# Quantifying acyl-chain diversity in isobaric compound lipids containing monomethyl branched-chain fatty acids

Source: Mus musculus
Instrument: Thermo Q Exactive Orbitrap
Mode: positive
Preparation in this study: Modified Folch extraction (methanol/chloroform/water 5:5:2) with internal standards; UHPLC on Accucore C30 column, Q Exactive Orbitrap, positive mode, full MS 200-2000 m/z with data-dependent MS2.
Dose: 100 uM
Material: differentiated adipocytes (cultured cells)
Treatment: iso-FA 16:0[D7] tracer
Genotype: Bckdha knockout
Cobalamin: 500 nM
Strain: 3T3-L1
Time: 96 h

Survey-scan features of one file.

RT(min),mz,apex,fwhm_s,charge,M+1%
28.22,818.7235,2.4e6,3,1,56
28.22,857.8287,2.4e6,3,1,59
28.22,855.8136,2.0e6,3,1,60
28.22,794.7228,2.0e6,3,1,52
28.22,827.7825,2.0e6,3,1,62
28.22,831.8120,1.7e6,3,1,56
28.22,874.7860,1.6e6,3,1,64
28.22,792.7075,1.4e6,3,1,52
28.22,796.7376,1.1e6,3,1,55
28.22,801.7670,7.9e5,3,1,43
28.22,836.8416,7.7e5,3,1,56
28.22,883.8449,7.5e5,3,1,59
28.22,834.7542,7.4e5,3,1,61
28.22,836.7696,7.4e5,3,1,60
28.22,838.8568,6.8e5,3,1,50
28.22,862.7852,6.3e5,3,1,60
28.22,732.5531,6.0e5,3,1,46
28.22,904.8309,5.7e5,4,1,65
28.22,549.4880,5.5e5,3,1,38
28.22,864.8729,5.5e5,3,1,45
28.22,760.5841,5.3e5,3,-,-
28.22,803.7819,5.2e5,3,1,42
28.22,864.8018,5.2e5,3,1,59
28.22,902.8163,5.2e5,3,1,72
28.22,808.7390,5.1e5,3,1,54
28.22,890.8148,3.8e5,3,1,59
28.22,892.8246,3.5e5,3,1,77
28.22,806.7236,3.5e5,3,1,59
28.22,799.7519,3.2e5,3,1,62
28.22,860.7696,3.1e5,4,1,73
28.22,825.6952,3.1e5,4,-,-
28.22,766.6915,3.1e5,3,1,55
28.22,853.7256,3.1e5,5,1,52
28.22,872.7693,3.0e5,3,1,65
28.22,790.6920,2.9e5,3,1,72
28.23,967.9391,6.8e5,9,1,68
28.24,845.8661,1.4e6,7,1,62
28.24,572.5992,1.2e6,8,1,43
28.24,544.5679,7.4e5,7,1,41
28.24,850.8219,5.6e5,6,1,58
28.25,890.8538,9.8e5,12,1,72
28.25,895.8088,3.2e5,12,1,67
28.28,893.8805,8.8e5,8,1,64
28.29,1105.0107,3.1e5,13,-,-
28.32,591.5709,1.2e6,12,1,46
28.32,941.9234,8.0e5,20,1,63
28.32,892.8680,3.8e5,14,-,-
28.33,563.5396,9.1e5,9,1,39
28.36,864.8378,3.0e6,9,1,59
28.37,986.9109,8.7e5,11,-,-
28.37,847.8109,4.0e5,9,-,-
28.37,934.9170,3.4e5,8,1,64
28.39,869.7930,9.5e5,9,1,60
28.39,987.9143,6.0e5,9,-,-
28.40,912.8518,4.5e5,8,1,68
28.40,792.7073,6.8e5,6,1,52
28.41,820.7389,3.2e6,4,1,57
28.41,848.7700,3.2e6,3,1,62
28.41,824.7687,2.5e6,3,1,60
28.41,829.7979,1.9e6,3,1,53
28.41,876.8010,1.8e6,3,1,61
28.41,857.8292,1.7e6,3,1,59
28.41,831.8125,1.3e6,3,1,53
28.41,846.7544,1.2e6,4,1,63
28.41,818.7235,1.1e6,6,1,55
28.41,878.8147,9.8e5,3,1,53
28.41,827.7826,9.7e5,4,1,62
28.41,794.7229,9.6e5,6,1,50
28.41,855.8134,9.2e5,3,1,58
28.41,874.7858,8.4e5,3,1,59
28.41,796.7378,5.8e5,3,1,54
28.41,883.8445,4.8e5,3,1,67
28.41,836.7698,4.4e5,3,1,59
28.41,838.8570,4.3e5,3,1,46
28.41,836.8415,4.2e5,4,1,55
28.41,904.8318,4.2e5,3,1,72
28.41,834.7547,4.0e5,5,1,61
28.41,885.8592,3.9e5,3,1,59
28.41,862.7856,3.8e5,5,1,64
28.41,906.8462,3.7e5,3,1,56
28.41,902.8169,3.7e5,3,1,65
28.41,827.7104,3.5e5,3,-,-
28.41,801.7668,3.3e5,4,1,61
28.41,577.5190,3.0e5,10,1,46
28.42,988.9196,3.0e5,13,1,52
28.46,960.8954,2.7e6,10,1,67
28.48,579.5343,3.4e5,8,1,31
28.49,565.5551,3.5e6,8,1,39
28.49,537.5237,1.5e6,7,1,41
28.49,843.7773,1.1e6,7,-,-
28.49,965.8507,3.6e5,10,1,63
28.49,894.8851,3.0e5,6,-,-
28.50,838.8220,2.8e6,8,1,60
28.50,821.7958,4.8e5,8,1,58
28.50,908.9005,4.0e5,7,1,62
28.52,886.8370,2.2e6,7,1,65
28.52,613.5706,9.1e5,8,1,46
28.52,844.7808,6.3e5,7,-,-
28.56,915.9082,7.5e5,8,1,59
28.57,857.8285,3.4e6,3,1,52
